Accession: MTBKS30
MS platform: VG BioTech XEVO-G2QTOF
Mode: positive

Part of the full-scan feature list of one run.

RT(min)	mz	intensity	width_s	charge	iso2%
5.09	497.216	5.8e2	2	-	-
5.09	292.636	8.6e2	1	1	-
5.09	164.038	6.1e2	2	-	-
5.09	1133.340	8.6e2	1	-	-
5.09	306.634	8.1e2	2	-	-
5.09	271.632	5.6e2	2	-	-
5.10	529.199	7.2e2	2	-	-
5.10	192.148	4.5e2	2	-	-
5.10	457.207	4.5e2	1	-	-
5.10	362.097	5.9e2	1	-	-
5.10	1184.081	4.3e2	1	-	-
5.10	449.232	1.0e3	3	-	-
5.10	292.638	7.9e2	1	-	-
5.10	485.252	7.6e2	2	-	-
5.10	439.247	5.4e2	0	-	-
5.11	441.300	6.5e2	1	-	-
5.11	249.152	4.6e2	1	-	-
5.11	1133.331	1.4e3	2	1	-
5.11	610.144	6.1e2	1	-	-
5.11	1133.303	7.1e2	2	-	-
5.12	493.181	9.2e2	1	-	-
5.12	591.141	5.8e2	1	-	-
5.12	613.206	5.4e2	1	-	-
5.12	468.243	8.8e2	1	-	-
5.12	1259.370	1.2e3	2	-	-
5.12	613.195	9.3e2	1	-	-
5.12	209.152	4.3e2	3	-	-
5.12	650.173	1.0e3	3	-	-
5.12	321.242	6.1e2	2	-	-
5.12	670.214	4.6e2	4	-	-
5.13	1238.328	8.0e2	1	-	-
5.13	591.129	5.0e2	3	-	-
5.13	512.198	4.9e2	1	-	-
5.13	1238.348	1.1e3	2	1	-
5.13	1239.371	6.1e2	1	-	-
5.13	483.196	5.3e2	2	-	-
5.13	1140.388	5.3e2	3	-	-
5.13	1259.402	4.3e2	1	1	-
5.13	493.175	1.4e3	5	-	-
5.13	1020.362	4.4e2	4	-	-
5.14	1238.378	7.4e2	1	-	-
5.14	339.252	5.1e2	2	-	-
5.14	624.154	5.0e2	2	-	-
5.14	610.251	5.3e2	2	-	-
5.14	333.092	4.8e2	1	-	-
5.14	550.206	7.5e2	4	-	-
5.14	623.159	5.0e2	1	1	-
5.14	623.144	1.0e3	6	-	-
5.14	362.094	1.3e3	3	-	-
5.14	651.182	4.8e2	0	-	-
5.14	249.184	6.3e2	2	-	-
5.15	635.220	9.0e2	1	-	-
5.15	1019.385	6.4e2	2	-	-
5.15	333.097	4.3e2	1	-	-
5.15	525.168	4.2e2	1	-	-
5.15	483.192	6.2e2	3	-	-
5.15	623.130	4.8e2	3	-	-
5.15	646.269	5.3e2	2	-	-
5.15	1133.348	4.4e2	2	-	-
5.15	463.182	1.2e3	1	-	-
5.15	439.144	5.0e2	1	-	-
5.16	1019.371	8.0e2	1	-	-
5.16	631.281	5.3e2	1	-	-
5.16	643.189	6.3e2	2	-	-
5.16	525.180	4.8e2	1	-	-
5.16	307.262	4.8e2	2	-	-
5.16	527.177	5.7e2	1	-	-
5.16	550.213	5.6e2	1	-	-
5.17	537.213	1.4e3	2	-	-
5.17	621.361	7.2e2	1	-	-
5.17	527.197	7.2e2	1	-	-
5.17	663.113	9.5e2	4	-	-
5.17	1117.312	5.6e2	1	1	-
5.17	630.285	4.6e2	2	-	-
5.18	663.102	6.5e2	2	1	-
5.18	537.229	8.7e2	1	-	-
5.18	618.268	4.9e2	2	-	-
5.18	663.127	5.7e2	1	-	-
5.18	650.169	8.6e2	1	-	-
5.18	1256.345	7.7e2	1	-	-
5.18	708.239	8.0e2	1	-	-
5.18	818.280	6.4e2	2	-	-
5.19	158.961	4.9e2	5	-	-
5.19	708.214	4.6e2	1	1	-
5.19	646.248	9.0e2	3	1	-
5.19	690.222	7.4e2	1	-	-
5.19	649.167	7.6e2	2	-	-
5.19	1257.368	7.5e2	1	-	-
5.19	621.362	6.5e2	2	-	-
5.19	1117.330	4.3e2	3	-	-
5.19	634.228	8.4e2	3	-	-
5.19	649.191	6.7e2	2	-	-
5.19	630.270	6.0e2	3	-	-
5.20	482.200	5.0e2	2	-	-
5.20	708.232	7.2e2	2	-	-
5.20	1133.331	7.0e2	3	-	-
5.20	690.212	5.3e2	2	-	-
5.20	468.245	7.6e2	2	-	-
5.20	554.239	4.8e2	2	-	-
5.22	630.276	5.4e2	4	1	-
5.22	1134.321	4.7e2	3	-	-
5.22	554.249	4.3e2	3	-	-
5.23	1116.308	5.9e2	2	-	-
5.23	439.282	5.5e2	3	-	-
5.23	670.217	5.4e2	2	-	-
5.23	473.163	5.2e2	2	-	-
5.23	1019.364	1.0e3	2	-	-
5.23	512.190	9.5e2	3	-	-
5.23	525.174	7.7e2	3	-	-
5.24	643.182	4.5e2	0	-	-
5.24	611.176	4.2e2	1	-	-
5.24	611.158	5.2e2	1	-	-
5.24	646.266	1.2e3	1	-	-
5.24	465.189	7.9e2	1	-	-
5.24	630.290	4.4e2	1	-	-
5.25	627.169	7.6e2	1	1	-
5.25	1118.344	6.7e2	2	-	-
5.25	530.214	6.2e2	2	-	-
5.25	527.194	4.7e2	1	-	-
5.26	494.189	1.3e3	1	-	-
5.26	646.254	7.3e2	2	-	-
5.26	1117.334	8.7e2	2	-	-
5.26	637.315	6.0e2	2	-	-
5.27	555.190	5.0e2	1	-	-
5.27	1117.354	4.8e2	1	-	-
5.27	1217.320	7.6e2	1	-	-
5.27	1117.315	5.2e2	1	-	-
5.27	611.186	5.2e2	1	-	-
5.27	691.231	7.4e2	2	-	-
5.27	475.175	5.1e2	5	-	-
5.27	691.218	6.4e2	1	-	-
5.27	530.209	6.0e2	2	-	-
5.27	495.191	4.9e2	1	-	-
5.28	1139.381	1.2e3	1	-	-
5.28	279.645	4.4e2	1	-	-
5.28	632.189	4.3e2	2	-	-
5.28	594.159	1.2e3	3	-	-
5.29	690.233	6.1e2	1	-	-
5.29	648.206	5.7e2	1	-	-
5.29	632.209	5.4e2	2	-	-
5.29	265.179	4.8e2	3	-	-
5.29	1218.308	5.2e2	1	-	-
5.29	763.251	4.6e2	1	-	-
5.29	1121.344	4.3e2	1	-	-
5.29	513.235	4.5e2	2	-	-
5.30	467.171	4.8e2	3	-	-
5.30	181.085	1.3e3	4	-	-
5.30	529.218	1.1e3	1	-	-
5.30	1121.365	4.8e2	3	-	-
5.30	692.238	4.3e2	3	1	-
5.30	818.284	1.1e3	3	1	-
5.30	573.141	7.1e2	1	1	-
5.30	692.224	5.9e2	3	-	-
5.30	597.209	5.5e2	1	-	-
5.30	690.212	7.4e2	1	-	-
5.31	529.208	9.6e2	2	-	-
5.31	466.189	8.8e2	2	1	-
5.31	1119.366	1.3e3	2	-	-
5.31	583.224	6.9e2	1	-	-
5.31	594.168	5.5e2	1	-	-
5.31	1022.404	5.3e2	1	-	-
5.31	630.290	5.1e2	1	-	-
5.31	627.280	5.0e2	1	-	-
5.31	819.276	4.5e2	2	-	-
5.31	1021.381	1.2e3	3	-	-
5.31	495.198	6.9e2	2	1	-
5.31	467.248	4.9e2	1	-	-
5.31	594.149	8.0e2	1	-	-
5.31	537.213	7.6e2	1	-	-
5.31	371.206	6.6e2	2	-	-
5.31	453.271	4.8e2	0	-	-
5.32	565.212	8.0e2	1	-	-
5.32	1021.397	1.0e3	3	-	-
5.32	1021.364	8.6e2	1	-	-
5.32	552.224	1.0e3	1	-	-
5.32	1022.381	6.6e2	1	-	-
5.32	612.251	5.8e2	1	-	-
5.32	594.160	5.4e2	1	-	-
5.32	652.195	4.4e2	1	-	-
5.32	631.264	7.4e2	1	-	-
5.32	644.199	5.1e2	2	1	-
5.32	627.279	4.7e2	1	-	-
5.33	495.189	6.2e2	2	-	-
5.33	690.230	6.1e2	1	-	-
5.33	674.216	1.3e3	1	1	-
5.33	1120.377	5.0e2	1	-	-
5.33	565.222	4.6e2	1	-	-
5.33	665.129	4.3e2	3	-	-
5.33	611.174	1.1e3	1	1	-
5.33	492.173	5.8e2	2	-	-
5.34	465.183	9.0e2	1	-	-
5.34	435.261	5.4e2	1	-	-
5.34	431.222	5.0e2	2	-	-
5.34	593.173	8.7e2	1	-	-
5.34	565.211	6.9e2	1	-	-
5.34	644.207	5.8e2	2	-	-
5.34	361.090	4.9e2	2	-	-
5.34	428.187	1.0e3	2	-	-
5.35	492.181	6.1e2	2	-	-
5.35	674.209	1.3e3	1	-	-
